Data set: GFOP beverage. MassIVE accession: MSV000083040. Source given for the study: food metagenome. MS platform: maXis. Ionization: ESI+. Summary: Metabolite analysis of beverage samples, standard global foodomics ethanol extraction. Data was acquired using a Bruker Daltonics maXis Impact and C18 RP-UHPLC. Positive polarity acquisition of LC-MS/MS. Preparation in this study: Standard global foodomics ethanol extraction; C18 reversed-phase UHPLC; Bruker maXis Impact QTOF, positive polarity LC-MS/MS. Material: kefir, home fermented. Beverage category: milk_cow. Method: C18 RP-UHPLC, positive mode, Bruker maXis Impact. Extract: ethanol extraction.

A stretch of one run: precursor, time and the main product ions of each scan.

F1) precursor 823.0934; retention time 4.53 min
155.081 | 0.09
159.091 | 0.19
183.148 | 0.09
213.085 | 0.10
230.111 | 1.00
231.115 | 0.15
315.141 | 0.08
337.220 | 0.24
365.215 | 0.18
675.348 | 0.10

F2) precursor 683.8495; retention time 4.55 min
120.080 | 0.63
217.132 | 0.32
219.147 | 1.00
227.101 | 0.33
245.128 | 0.22
247.141 | 0.74
318.178 | 0.16
326.169 | 0.25
525.266 | 0.19
560.781 | 0.21

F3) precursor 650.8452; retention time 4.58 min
155.080 | 0.12
173.127 | 0.20
201.122 | 0.39
213.085 | 0.12
230.111 | 1.00
231.115 | 0.13
300.188 | 0.25
337.220 | 0.31
365.215 | 0.24
594.320 | 0.13

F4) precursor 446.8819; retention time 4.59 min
136.074 | 0.51
173.127 | 0.63
272.131 | 0.14
345.661 | 0.13
394.194 | 0.31
394.694 | 0.20
430.179 | 0.12
441.212 | 1.00
441.713 | 0.46
442.212 | 0.30

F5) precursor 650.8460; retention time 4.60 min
155.081 | 0.14
173.127 | 0.30
183.148 | 0.15
201.122 | 0.44
230.112 | 1.00
231.114 | 0.14
300.190 | 0.23
337.102 | 0.27
337.222 | 0.30
365.218 | 0.20

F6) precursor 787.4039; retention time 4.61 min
136.075 | 0.14
233.127 | 0.16
261.122 | 0.05
279.132 | 1.00
280.135 | 0.15
299.137 | 0.09
327.133 | 0.05
357.149 | 0.07
539.242 | 0.08
781.409 | 0.05

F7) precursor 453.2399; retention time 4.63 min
120.080 | 1.00
143.117 | 0.19
166.085 | 0.36
199.105 | 0.27
217.132 | 0.75
227.101 | 0.66
228.104 | 0.13
245.126 | 0.33
268.163 | 0.14
326.166 | 0.25

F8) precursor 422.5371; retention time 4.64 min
123.121 | 0.18
131.001 | 0.87
149.012 | 1.00
167.025 | 0.46
364.684 | 0.16
393.964 | 0.17

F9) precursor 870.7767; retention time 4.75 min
120.081 | 0.05
147.074 | 0.05
244.128 | 0.34
245.130 | 0.05
341.181 | 1.00
342.185 | 0.17
395.227 | 0.04
488.248 | 0.05
526.269 | 0.07
799.406 | 0.04

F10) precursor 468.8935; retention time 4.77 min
120.080 | 0.24
136.075 | 1.00
174.135 | 0.33
272.134 | 0.32
323.816 | 0.21
349.653 | 0.27
403.176 | 0.26
406.196 | 0.24
411.684 | 0.40
412.186 | 0.27

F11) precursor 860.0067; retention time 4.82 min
169.134 | 0.34
197.129 | 0.28
230.113 | 0.39
258.109 | 0.51
615.872 | 0.28
730.954 | 0.43
731.455 | 0.36
850.500 | 0.39
851.001 | 0.36
860.006 | 1.00

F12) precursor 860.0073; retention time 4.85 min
169.134 | 0.41
197.129 | 0.33
230.114 | 0.45
258.109 | 0.55
615.874 | 0.31
730.954 | 0.46
731.456 | 0.38
850.500 | 0.41
851.002 | 0.39
860.008 | 1.00

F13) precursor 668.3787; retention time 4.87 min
70.066 | 0.04
217.134 | 0.06
245.114 | 1.00
246.117 | 0.11
325.216 | 0.03
366.252 | 0.04
383.279 | 0.04
472.794 | 0.03
489.239 | 0.03
622.030 | 0.06

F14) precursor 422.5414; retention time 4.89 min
131.002 | 0.77
149.012 | 1.00
167.023 | 0.30
180.987 | 0.33
202.108 | 0.35
296.226 | 0.22

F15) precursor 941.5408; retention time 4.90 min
136.076 | 0.39
181.098 | 0.23
292.130 | 0.73
421.174 | 0.61
441.310 | 0.24
730.381 | 0.20
730.957 | 0.20
825.957 | 0.18
826.459 | 0.17
941.541 | 1.00

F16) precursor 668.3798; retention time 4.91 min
70.067 | 0.04
217.134 | 0.05
245.114 | 1.00
246.117 | 0.12
366.255 | 0.03
383.279 | 0.04
392.183 | 0.03
472.791 | 0.03
489.240 | 0.03
622.032 | 0.04

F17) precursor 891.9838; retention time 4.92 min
227.103 | 0.58
230.115 | 0.38
296.198 | 0.34
326.172 | 0.41
475.225 | 0.84
583.327 | 0.77
626.354 | 0.39
707.412 | 0.41
725.423 | 1.00
726.425 | 0.41

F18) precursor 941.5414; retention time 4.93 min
136.076 | 0.49
181.098 | 0.29
231.172 | 0.18
292.131 | 0.95
421.174 | 0.73
441.309 | 0.33
730.381 | 0.21
730.956 | 0.21
825.957 | 0.18
941.542 | 1.00

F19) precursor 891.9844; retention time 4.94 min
227.103 | 0.64
296.198 | 0.40
326.172 | 0.43
331.163 | 0.40
475.225 | 0.88
583.329 | 0.89
626.353 | 0.41
707.413 | 0.46
725.424 | 1.00
726.426 | 0.44

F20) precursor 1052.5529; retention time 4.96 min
227.103 | 0.33
245.130 | 0.16
326.174 | 0.48
491.252 | 1.00
492.256 | 0.29
570.297 | 0.22
735.376 | 0.90
736.378 | 0.38
806.412 | 0.35
1052.550 | 0.64

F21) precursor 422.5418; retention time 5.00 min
98.975 | 0.13
131.002 | 1.00
149.013 | 0.79
167.023 | 0.32
289.945 | 0.17
331.943 | 0.13

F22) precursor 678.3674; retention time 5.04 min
120.082 | 0.24
166.088 | 0.27
199.111 | 0.44
227.104 | 1.00
265.156 | 0.24
326.175 | 0.27
491.254 | 0.36
550.312 | 0.17
621.360 | 0.67
622.363 | 0.29

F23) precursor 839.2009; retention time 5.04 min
110.072 | 0.08
183.151 | 0.06
187.146 | 1.00
188.149 | 0.12
211.146 | 0.06
215.141 | 0.27
217.120 | 0.29
314.174 | 0.89
315.176 | 0.17
316.186 | 0.05

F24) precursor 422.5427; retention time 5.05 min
98.979 | 0.16
112.993 | 0.22
131.003 | 0.96
149.012 | 1.00
167.024 | 0.58
202.109 | 0.19

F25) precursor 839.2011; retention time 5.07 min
110.072 | 0.07
183.151 | 0.09
187.146 | 1.00
188.149 | 0.12
211.145 | 0.07
215.142 | 0.24
217.120 | 0.27
314.174 | 0.82
315.177 | 0.15
363.181 | 0.06

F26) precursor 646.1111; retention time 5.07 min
166.060 | 0.25
183.150 | 0.33
211.146 | 0.26
217.119 | 0.68
223.159 | 0.29
234.128 | 0.26
251.152 | 1.00
314.174 | 0.62
364.238 | 0.68
574.379 | 0.39

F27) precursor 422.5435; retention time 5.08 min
112.990 | 0.24
131.005 | 1.00
149.013 | 0.96
167.023 | 0.32

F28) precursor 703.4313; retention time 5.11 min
86.098 | 0.72
136.078 | 0.84
183.153 | 0.32
199.185 | 0.87
227.180 | 0.96
231.174 | 1.00
258.114 | 0.44
292.135 | 0.91
421.181 | 0.60
647.355 | 0.61

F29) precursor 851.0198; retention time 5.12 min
169.139 | 0.52
183.156 | 0.24
211.151 | 0.30
231.178 | 0.56
338.146 | 0.53
409.223 | 0.58
437.219 | 1.00
438.222 | 0.25
441.323 | 0.41
550.307 | 0.40

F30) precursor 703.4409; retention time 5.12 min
86.100 | 0.62
136.080 | 1.00
181.104 | 0.33
199.188 | 0.74
227.183 | 0.89
231.178 | 0.88
258.118 | 0.34
292.139 | 0.88
421.186 | 0.53
647.361 | 0.50

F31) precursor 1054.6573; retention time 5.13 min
136.080 | 0.21
199.187 | 0.18
227.184 | 0.30
292.139 | 0.33
421.187 | 0.32
441.323 | 0.28
518.316 | 0.24
647.362 | 0.61
648.367 | 0.21
1054.657 | 1.00

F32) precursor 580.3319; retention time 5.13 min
70.069 | 0.44
86.099 | 0.54
169.139 | 1.00
231.179 | 0.26
338.149 | 0.28
424.227 | 0.62
478.249 | 0.39
499.263 | 0.28
500.305 | 0.33
514.289 | 0.25

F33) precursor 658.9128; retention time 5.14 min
159.097 | 0.22
183.156 | 0.26
188.077 | 0.69
205.104 | 0.61
211.151 | 0.43
251.159 | 1.00
292.139 | 0.69
324.239 | 0.24
364.247 | 0.95
574.392 | 0.52

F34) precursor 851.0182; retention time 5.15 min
169.139 | 0.57
183.155 | 0.26
211.151 | 0.31
231.178 | 0.54
338.146 | 0.58
409.222 | 0.59
437.218 | 1.00
438.221 | 0.24
441.323 | 0.39
550.305 | 0.38

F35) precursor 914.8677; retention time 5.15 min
227.110 | 0.65
326.182 | 0.49
340.173 | 0.38
453.260 | 0.52
455.279 | 0.31
475.238 | 1.00
583.343 | 0.98
584.346 | 0.35
638.372 | 0.34
653.383 | 0.87

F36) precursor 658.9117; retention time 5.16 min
159.096 | 0.28
183.155 | 0.26
188.077 | 0.82
205.104 | 0.67
211.151 | 0.52
251.159 | 1.00
292.139 | 0.78
364.248 | 1.00
376.211 | 0.30
574.390 | 0.61

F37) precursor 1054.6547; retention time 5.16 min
136.079 | 0.28
227.183 | 0.41
258.116 | 0.25
292.140 | 0.44
341.193 | 0.36
421.185 | 0.37
441.323 | 0.41
518.318 | 0.31
647.362 | 0.73
1054.655 | 1.00

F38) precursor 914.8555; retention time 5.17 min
227.107 | 0.73
326.178 | 0.47
340.169 | 0.43
453.255 | 0.53
455.275 | 0.37
475.231 | 0.98
583.336 | 1.00
584.338 | 0.33
638.364 | 0.40
653.375 | 0.84

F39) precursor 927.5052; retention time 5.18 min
173.131 | 0.33
226.122 | 0.66
340.169 | 1.00
425.258 | 0.27
453.255 | 0.59
475.233 | 0.45
653.376 | 0.29
860.462 | 0.43
860.796 | 0.66
861.131 | 0.43

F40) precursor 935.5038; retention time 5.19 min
120.083 | 0.09
227.107 | 0.06
244.134 | 0.31
245.136 | 0.07
341.189 | 1.00
342.191 | 0.20
395.236 | 0.07
475.232 | 0.08
583.335 | 0.08
821.432 | 0.06

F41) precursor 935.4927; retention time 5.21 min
120.081 | 0.09
227.103 | 0.07
244.131 | 0.30
341.184 | 1.00
342.189 | 0.21
395.232 | 0.07
475.228 | 0.08
526.274 | 0.06
583.330 | 0.08
821.421 | 0.07

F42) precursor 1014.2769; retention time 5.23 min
120.080 | 0.06
187.144 | 0.08
215.140 | 0.04
244.128 | 0.27
296.158 | 0.04
341.181 | 1.00
342.184 | 0.20
395.227 | 0.04
488.249 | 0.05
526.268 | 0.05

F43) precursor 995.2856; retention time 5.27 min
213.158 | 0.31
227.101 | 0.65
296.194 | 0.30
326.168 | 0.39
342.179 | 0.27
455.261 | 0.35
475.218 | 1.00
583.321 | 0.84
584.323 | 0.35
638.346 | 0.40

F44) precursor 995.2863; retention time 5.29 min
213.158 | 0.31
227.101 | 0.79
296.196 | 0.30
326.169 | 0.45
342.177 | 0.36
455.261 | 0.41
475.220 | 0.99
583.322 | 1.00
584.323 | 0.38
638.347 | 0.44

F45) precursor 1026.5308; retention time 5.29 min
173.127 | 0.40
201.122 | 0.86
217.132 | 0.13
245.126 | 0.13
300.190 | 1.00
301.194 | 0.13
340.160 | 0.17
341.179 | 0.36
463.252 | 0.21
475.217 | 0.28

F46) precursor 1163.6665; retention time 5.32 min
219.111 | 0.40
332.194 | 1.00
441.304 | 0.37
445.278 | 0.62
608.340 | 0.30
736.399 | 0.22
865.440 | 0.59
866.444 | 0.25
1151.687 | 0.28
1163.666 | 0.96

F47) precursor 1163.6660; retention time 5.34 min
219.110 | 0.36
332.195 | 1.00
441.304 | 0.36
445.278 | 0.56
608.341 | 0.26
736.400 | 0.21
865.442 | 0.54
866.442 | 0.26
1151.687 | 0.24
1163.667 | 0.80

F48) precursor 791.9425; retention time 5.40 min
120.080 | 0.23
199.107 | 0.42
223.155 | 0.37
227.101 | 1.00
244.126 | 0.41
251.147 | 0.43
326.169 | 0.56
341.180 | 0.95
491.246 | 0.59
492.246 | 0.21

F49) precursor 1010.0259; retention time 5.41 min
120.080 | 0.10
187.143 | 0.07
244.128 | 0.27
323.171 | 0.07
341.180 | 1.00
342.183 | 0.17
392.190 | 0.11
395.227 | 0.08
526.267 | 0.07
640.362 | 0.14

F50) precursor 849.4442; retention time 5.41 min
120.079 | 0.15
244.127 | 0.49
245.129 | 0.10
296.157 | 0.07
341.179 | 1.00
342.181 | 0.16
365.192 | 0.34
366.196 | 0.08
395.226 | 0.08
478.275 | 0.18

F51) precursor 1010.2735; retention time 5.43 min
120.079 | 0.08
187.143 | 0.09
244.127 | 0.29
323.170 | 0.09
341.180 | 1.00
342.182 | 0.16
392.189 | 0.14
395.226 | 0.09
526.265 | 0.09
640.363 | 0.20

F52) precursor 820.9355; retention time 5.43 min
120.079 | 0.18
187.143 | 0.24
223.153 | 0.10
234.122 | 0.09
244.128 | 0.45
251.148 | 0.52
341.179 | 1.00
342.183 | 0.22
364.234 | 0.34
395.229 | 0.09

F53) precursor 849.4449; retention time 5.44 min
120.079 | 0.15
147.075 | 0.09
244.128 | 0.46
296.158 | 0.09
341.181 | 1.00
342.184 | 0.18
347.181 | 0.08
365.191 | 0.27
478.278 | 0.17
526.266 | 0.08

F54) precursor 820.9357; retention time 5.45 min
120.080 | 0.19
187.141 | 0.12
223.154 | 0.14
244.127 | 0.57
245.130 | 0.13
251.149 | 0.46
341.181 | 1.00
342.185 | 0.21
364.234 | 0.40
365.234 | 0.10

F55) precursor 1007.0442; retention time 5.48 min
201.123 | 0.38
227.100 | 0.64
300.190 | 0.52
326.170 | 0.58
340.160 | 0.51
392.190 | 0.60
475.220 | 1.00
583.322 | 0.89
638.346 | 0.38
640.362 | 0.80

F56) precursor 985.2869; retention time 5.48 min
227.101 | 0.70
249.124 | 0.31
326.170 | 0.35
340.160 | 0.52
453.243 | 0.35
455.260 | 0.33
475.220 | 1.00
583.319 | 0.86
584.322 | 0.31
924.498 | 0.28

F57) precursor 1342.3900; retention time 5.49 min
227.102 | 0.27
326.169 | 0.30
475.220 | 1.00
476.222 | 0.19
583.321 | 0.58
584.323 | 0.22
638.347 | 0.22
1032.606 | 0.23
1057.533 | 0.39
1058.539 | 0.22

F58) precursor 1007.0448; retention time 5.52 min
120.079 | 0.33
296.158 | 0.18
323.170 | 0.46
392.190 | 0.50
410.206 | 0.28
475.221 | 0.24
491.256 | 0.33
640.363 | 1.00
641.365 | 0.29
909.473 | 0.17

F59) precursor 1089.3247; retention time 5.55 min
120.081 | 0.23
187.143 | 0.25
323.170 | 0.37
341.179 | 0.68
392.190 | 0.57
395.225 | 0.17
410.199 | 0.28
491.258 | 0.45
640.361 | 1.00
641.366 | 0.29

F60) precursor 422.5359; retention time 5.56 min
131.001 | 1.00
149.010 | 0.93
167.023 | 0.31
365.097 | 0.18
413.974 | 0.13

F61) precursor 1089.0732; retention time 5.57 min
120.081 | 0.20
187.143 | 0.21
323.170 | 0.39
341.179 | 0.38
392.193 | 0.50
395.226 | 0.19
410.199 | 0.24
491.260 | 0.32
640.364 | 1.00
641.365 | 0.35

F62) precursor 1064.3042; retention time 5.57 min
173.127 | 0.12
201.121 | 0.10
244.127 | 0.35
245.129 | 0.07
302.172 | 0.10
323.171 | 0.08
341.181 | 1.00
342.186 | 0.18
491.254 | 0.08
640.358 | 0.07

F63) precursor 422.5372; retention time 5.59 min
98.977 | 0.17
100.993 | 0.14
131.000 | 1.00
143.091 | 0.16
149.012 | 0.68
167.022 | 0.52
365.100 | 0.18

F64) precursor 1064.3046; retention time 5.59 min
173.124 | 0.07
201.123 | 0.07
244.128 | 0.46
245.129 | 0.09
302.171 | 0.07
323.169 | 0.10
341.180 | 1.00
342.182 | 0.20
392.189 | 0.08
410.203 | 0.08

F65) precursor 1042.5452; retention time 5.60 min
187.146 | 0.09
227.100 | 0.05
244.127 | 0.32
341.181 | 1.00
342.185 | 0.14
395.226 | 0.07
411.217 | 0.06
488.244 | 0.07
526.265 | 0.05
583.312 | 0.08

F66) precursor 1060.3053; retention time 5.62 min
173.127 | 0.17
219.132 | 0.13
244.128 | 0.40
323.170 | 0.21
341.181 | 1.00
342.185 | 0.19
392.191 | 0.33
410.199 | 0.22
491.260 | 0.24
840.472 | 0.17

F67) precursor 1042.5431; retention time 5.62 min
120.080 | 0.05
215.137 | 0.06
244.128 | 0.25
245.124 | 0.06
278.149 | 0.05
296.156 | 0.06
341.181 | 1.00
342.181 | 0.16
411.219 | 0.06
475.222 | 0.07

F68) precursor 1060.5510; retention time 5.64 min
120.079 | 0.20
244.128 | 0.60
323.169 | 0.37
341.182 | 1.00
342.185 | 0.20
392.193 | 0.52
395.224 | 0.20
410.201 | 0.34
491.261 | 0.34
840.480 | 0.30

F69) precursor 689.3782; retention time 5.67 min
70.066 | 0.07
120.083 | 0.04
217.132 | 0.05
227.100 | 0.03
245.111 | 1.00
246.114 | 0.19
253.166 | 0.08
392.178 | 0.03
425.292 | 0.05
560.268 | 0.03

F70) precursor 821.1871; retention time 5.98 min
120.080 | 0.21
234.121 | 0.11
244.129 | 0.55
251.148 | 0.61
296.157 | 0.12
341.181 | 1.00
342.183 | 0.27
364.232 | 0.55
365.233 | 0.11
395.227 | 0.11

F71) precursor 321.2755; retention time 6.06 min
127.072 | 0.03
139.071 | 0.08
149.005 | 0.02
202.106 | 0.02
209.150 | 1.00
210.151 | 0.11
321.275 | 0.11

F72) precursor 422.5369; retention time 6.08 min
98.975 | 0.18
130.999 | 0.78
149.011 | 1.00
167.024 | 0.13
247.931 | 0.12
365.098 | 0.14

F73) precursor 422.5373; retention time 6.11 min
98.975 | 0.31
130.999 | 0.91
149.012 | 1.00
151.011 | 0.17
167.020 | 0.33
297.990 | 0.16
365.106 | 0.23
393.975 | 0.16

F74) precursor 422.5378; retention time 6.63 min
116.987 | 0.12
131.001 | 1.00
149.010 | 0.83
167.023 | 0.28
331.949 | 0.14
351.961 | 0.16
365.108 | 0.41
393.974 | 0.18
415.968 | 0.20

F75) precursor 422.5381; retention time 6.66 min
131.001 | 0.87
149.011 | 1.00
167.023 | 0.43
180.987 | 0.17
283.977 | 0.14
365.117 | 0.27
413.977 | 0.19

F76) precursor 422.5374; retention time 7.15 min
98.976 | 0.23
131.000 | 0.94
149.012 | 1.00
162.979 | 0.19
167.021 | 0.45
203.053 | 0.23
297.991 | 0.20
365.102 | 0.42

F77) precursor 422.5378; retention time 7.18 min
98.978 | 0.24
131.000 | 0.98
149.011 | 1.00
167.022 | 0.31
203.052 | 0.24
365.104 | 0.54

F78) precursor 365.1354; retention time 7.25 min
105.031 | 0.03
185.041 | 0.06
203.053 | 0.13
243.097 | 0.07
347.094 | 0.03
365.135 | 1.00

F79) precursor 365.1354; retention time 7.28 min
185.041 | 0.15
189.014 | 0.05
203.052 | 0.28
243.096 | 0.04
365.135 | 1.00

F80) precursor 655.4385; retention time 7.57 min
337.104 | 0.78
338.107 | 0.19
339.114 | 0.04
339.214 | 1.00
340.217 | 0.25
341.209 | 0.03
357.229 | 0.03
375.246 | 0.02

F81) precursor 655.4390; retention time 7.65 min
337.103 | 1.00
338.105 | 0.36
339.215 | 0.99
340.119 | 0.05
340.218 | 0.20
357.229 | 0.09
375.239 | 0.07
622.028 | 0.05

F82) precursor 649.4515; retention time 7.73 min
133.085 | 0.01
337.104 | 0.21
338.107 | 0.05
357.236 | 0.01
389.083 | 0.01
509.383 | 0.01
649.450 | 1.00

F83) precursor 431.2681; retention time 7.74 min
131.004 | 0.05
321.215 | 0.12
339.221 | 1.00
340.223 | 0.16
355.194 | 0.17
357.232 | 0.80
358.234 | 0.11
373.225 | 0.08
375.244 | 0.20
429.321 | 0.14

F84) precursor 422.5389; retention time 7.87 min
131.002 | 1.00
149.013 | 0.75
167.023 | 0.41
203.054 | 0.29
365.101 | 0.92
366.107 | 0.22

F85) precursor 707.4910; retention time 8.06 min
133.084 | 0.01
177.113 | 0.01
184.072 | 0.04
203.053 | 0.01
365.104 | 0.12
366.108 | 0.02
367.116 | 0.01
707.491 | 1.00

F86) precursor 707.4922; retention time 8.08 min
184.074 | 0.10
365.105 | 0.24
366.107 | 0.02
707.493 | 1.00

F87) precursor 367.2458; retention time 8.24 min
131.003 | 0.06
185.039 | 0.11
203.053 | 0.33
365.108 | 1.00
367.246 | 0.18

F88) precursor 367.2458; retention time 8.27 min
185.043 | 0.13
203.053 | 0.51
204.055 | 0.05
209.071 | 0.06
229.181 | 0.10
365.106 | 1.00
367.246 | 0.28

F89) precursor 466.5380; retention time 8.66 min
321.243 | 0.05
368.358 | 0.06
466.537 | 1.00

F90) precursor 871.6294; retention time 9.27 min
359.247 | 0.02
365.106 | 0.10
447.310 | 1.00
448.252 | 0.02
448.314 | 0.34
449.320 | 0.04
869.569 | 0.01

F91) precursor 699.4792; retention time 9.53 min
184.075 | 0.18
186.128 | 0.05
365.106 | 0.10
423.310 | 0.07
570.535 | 0.10
621.436 | 0.05
699.475 | 1.00

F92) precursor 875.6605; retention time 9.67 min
284.818 | 0.03
365.106 | 0.39
366.114 | 0.06
449.325 | 1.00
450.330 | 0.33
451.331 | 0.05

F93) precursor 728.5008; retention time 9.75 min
184.074 | 0.53
203.052 | 0.06
337.105 | 0.56
338.109 | 0.21
365.104 | 0.26
413.270 | 0.04
447.299 | 0.04
728.499 | 1.00

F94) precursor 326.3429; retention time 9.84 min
74.062 | 0.05
116.972 | 0.10
145.056 | 0.05
184.073 | 0.13
228.894 | 0.06
263.896 | 0.05
284.294 | 0.25
285.301 | 0.12
324.329 | 0.13
326.341 | 1.00

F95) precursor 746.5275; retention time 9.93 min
175.133 | 0.08
184.073 | 0.56
365.106 | 0.12
389.254 | 0.13
505.335 | 0.06
563.379 | 0.08
603.536 | 1.00
604.539 | 0.53
605.545 | 0.08
679.462 | 0.08

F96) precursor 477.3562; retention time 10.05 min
279.006 | 0.29
477.353 | 1.00

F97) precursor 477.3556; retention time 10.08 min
137.131 | 0.12
251.042 | 0.16
365.103 | 0.16
477.359 | 1.00

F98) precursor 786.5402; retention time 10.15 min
117.091 | 0.06
146.912 | 0.03
184.073 | 1.00
185.080 | 0.03
365.105 | 0.13
621.429 | 0.06
737.496 | 0.03
784.583 | 0.04
786.540 | 0.91

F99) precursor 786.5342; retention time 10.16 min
125.000 | 0.06
184.036 | 0.04
184.075 | 0.93
185.075 | 0.06
337.101 | 0.04
365.105 | 0.19
487.009 | 0.03
784.522 | 0.04
784.591 | 0.08
786.540 | 1.00

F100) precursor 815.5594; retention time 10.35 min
99.080 | 0.04
184.074 | 0.07
215.145 | 0.03
337.104 | 0.04
365.111 | 0.10
505.333 | 0.03
563.385 | 0.04
795.539 | 0.03
813.546 | 0.03
815.562 | 1.00
